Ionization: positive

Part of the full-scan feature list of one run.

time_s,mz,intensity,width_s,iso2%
149,570.348,4.3e3,2,-
149,456.703,3.1e3,3,-
149,301.118,8.5e3,4,-
149,430.887,5.5e3,3,-
149,295.166,4.9e3,2,-
149,458.584,3.8e3,2,-
149,500.313,2.1e4,2,-
149,346.526,3.4e3,2,-
149,314.548,1.0e4,2,-
149,415.260,9.3e3,2,-
149,431.104,8.4e3,2,-
149,160.041,7.8e3,2,-
149,384.773,7.4e3,2,-
149,424.897,6.8e3,2,-
149,287.062,3.4e3,2,-
150,382.160,5.4e3,3,-
150,265.153,3.8e3,2,-
150,324.084,3.4e3,2,-
150,438.914,1.7e4,2,-
150,268.656,1.6e4,2,-
150,657.865,5.7e3,2,-
150,451.562,3.2e3,2,-
151,247.141,5.0e3,2,-
151,198.941,1.2e4,1,-
151,280.100,8.8e3,2,-
151,88.023,7.2e3,1,-
151,120.080,6.8e3,3,-
151,168.027,3.4e3,3,-
151,216.950,3.3e3,15,-
151,269.126,1.8e4,2,-
151,188.068,6.5e3,3,-
151,391.723,5.5e3,2,-
151,159.968,3.6e3,39,-
151,126.989,3.3e3,29,-
152,585.374,8.3e3,2,-
152,218.151,4.6e3,84,-
153,295.126,3.4e3,2,-
153,368.172,3.1e3,3,-
153,344.227,1.2e4,2,-
153,130.158,3.6e3,6,-
153,274.965,3.3e3,21,-
153,424.170,3.1e3,1,-
154,327.200,1.8e4,2,-
154,396.174,4.7e3,3,-
154,600.114,4.0e3,3,-
154,622.921,3.7e3,2,-
154,366.164,3.6e3,2,-
154,519.269,3.5e3,2,-
154,600.313,4.6e3,2,-
154,147.092,3.9e3,2,-
154,500.263,3.7e3,3,-
154,637.302,3.4e3,3,-
154,653.330,8.6e3,2,-
154,346.140,3.5e3,2,-
155,463.909,1.0e4,2,-
155,372.219,4.5e3,3,-
155,695.355,3.9e3,4,-
155,358.197,1.2e4,2,-
155,239.966,6.8e3,2,-
155,472.288,5.2e3,3,-
155,526.043,3.8e3,2,-
156,629.315,1.2e4,3,-
156,246.170,2.0e4,2,-
156,719.071,1.5e4,2,-
156,838.582,1.3e4,2,-
156,719.213,1.3e4,2,-
156,629.320,1.1e4,2,-
156,629.191,1.1e4,2,-
156,718.787,1.1e4,3,-
156,838.917,9.5e3,2,-
156,719.360,9.5e3,2,-
156,629.443,9.4e3,2,-
156,629.068,8.2e3,2,-
156,257.975,7.2e3,3,-
156,295.164,6.0e3,2,-
156,545.292,5.5e3,2,-
156,718.647,4.8e3,2,-
156,719.502,4.8e3,2,-
156,559.505,4.7e3,2,-
156,559.390,3.6e3,3,-
156,628.941,3.4e3,2,-
156,718.929,1.5e4,3,-
156,627.829,1.1e4,2,-
156,627.997,1.0e4,2,-
156,838.413,9.2e3,2,-
156,753.395,7.2e3,2,-
156,753.192,6.5e3,2,-
156,538.284,6.4e3,2,-
156,538.427,6.3e3,3,-
156,538.573,5.1e3,2,-
156,628.329,5.0e3,3,-
156,627.661,4.9e3,2,-
156,753.590,4.9e3,2,-
156,456.233,4.3e3,2,-
156,838.247,4.2e3,3,-
156,695.363,4.2e3,4,-
156,629.691,3.8e3,2,-
156,839.250,3.7e3,2,-
156,538.140,3.5e3,2,-
156,678.923,2.5e4,2,-
156,679.355,2.4e4,2,-
156,924.876,2.3e4,3,-
156,993.705,2.3e4,2,-
156,578.556,2.2e4,2,-
156,709.652,2.2e4,3,16
156,621.195,2.1e4,3,-
156,660.491,2.1e4,2,-
156,791.908,2.1e4,2,-
156,710.504,2.1e4,3,-
156,621.573,2.1e4,2,-
156,924.478,2.0e4,2,-
156,792.411,1.9e4,2,-
156,770.397,1.9e4,2,-
156,827.754,1.8e4,2,-
156,925.078,1.7e4,2,-
156,594.311,1.5e4,2,-
156,661.346,1.5e4,3,-
156,594.437,1.3e4,2,-
156,679.496,1.3e4,2,-
156,950.288,1.2e4,2,-
156,578.055,1.2e4,2,-
156,834.416,1.2e4,3,-
156,791.743,1.1e4,2,-
156,594.186,1.1e4,2,-
156,950.488,1.0e4,2,-
156,925.279,1.0e4,2,-
156,777.058,1.0e4,2,-
156,594.561,1.0e4,2,-
156,621.072,9.5e3,3,-
156,776.893,9.1e3,2,-
156,932.268,9.0e3,2,-
156,924.278,9.0e3,2,-
156,678.781,9.0e3,2,-
156,578.806,8.4e3,2,-
156,950.088,8.1e3,2,-
156,950.691,7.9e3,2,-
156,932.468,7.6e3,2,-
156,932.069,7.1e3,2,-
156,993.103,7.1e3,3,-
156,679.640,6.7e3,2,-
156,621.819,6.7e3,3,-
156,452.730,6.6e3,3,-
156,715.357,6.5e3,2,-
156,777.392,6.5e3,2,-
156,715.647,5.3e3,2,-
156,932.664,5.2e3,3,-
156,594.060,4.6e3,2,-
156,666.340,4.5e3,2,-
156,619.319,4.1e3,3,-
156,840.741,3.8e3,2,-
156,958.081,3.7e3,2,-
156,834.078,3.6e3,3,-
156,949.887,3.6e3,2,-
156,562.169,3.5e3,3,-
156,932.864,3.5e3,2,-
156,831.751,3.2e3,2,-
156,939.862,3.1e3,3,-
156,623.076,3.1e3,3,-
156,619.067,3.1e3,2,-
156,798.073,3.1e3,2,-
156,776.726,3.1e3,3,-
157,770.403,1.8e4,3,-
157,993.303,1.8e4,2,-
157,670.923,1.6e4,2,-
157,782.572,1.5e4,2,-
157,993.906,1.4e4,3,-
157,671.064,1.4e4,2,-
157,670.779,1.2e4,2,-
157,782.407,1.2e4,3,-
157,671.208,1.1e4,2,-
157,994.108,1.1e4,2,-
157,782.906,9.7e3,3,-
157,587.183,8.9e3,2,-
157,834.246,8.6e3,3,-
157,642.337,7.8e3,2,-
157,671.348,7.7e3,2,-
157,642.624,7.6e3,2,-
157,587.309,7.5e3,2,-
157,711.941,7.4e3,3,-
157,712.087,6.6e3,3,-
157,715.502,6.3e3,3,-
157,587.057,6.0e3,2,-
157,939.086,5.9e3,2,-
157,587.436,5.7e3,2,-
157,938.882,5.7e3,3,-
157,938.682,5.3e3,2,-
157,950.893,5.1e3,2,-
157,562.420,5.1e3,2,-
157,562.297,4.9e3,2,-
157,830.595,4.8e3,3,-
157,715.793,4.7e3,3,-
157,749.727,4.6e3,3,-
157,670.637,4.5e3,2,-
157,715.212,4.5e3,2,-
157,666.193,4.5e3,2,-
157,798.238,4.5e3,3,-
157,516.289,4.4e3,2,-
157,782.239,4.4e3,3,-
157,695.075,4.4e3,3,-
157,712.227,4.3e3,3,-
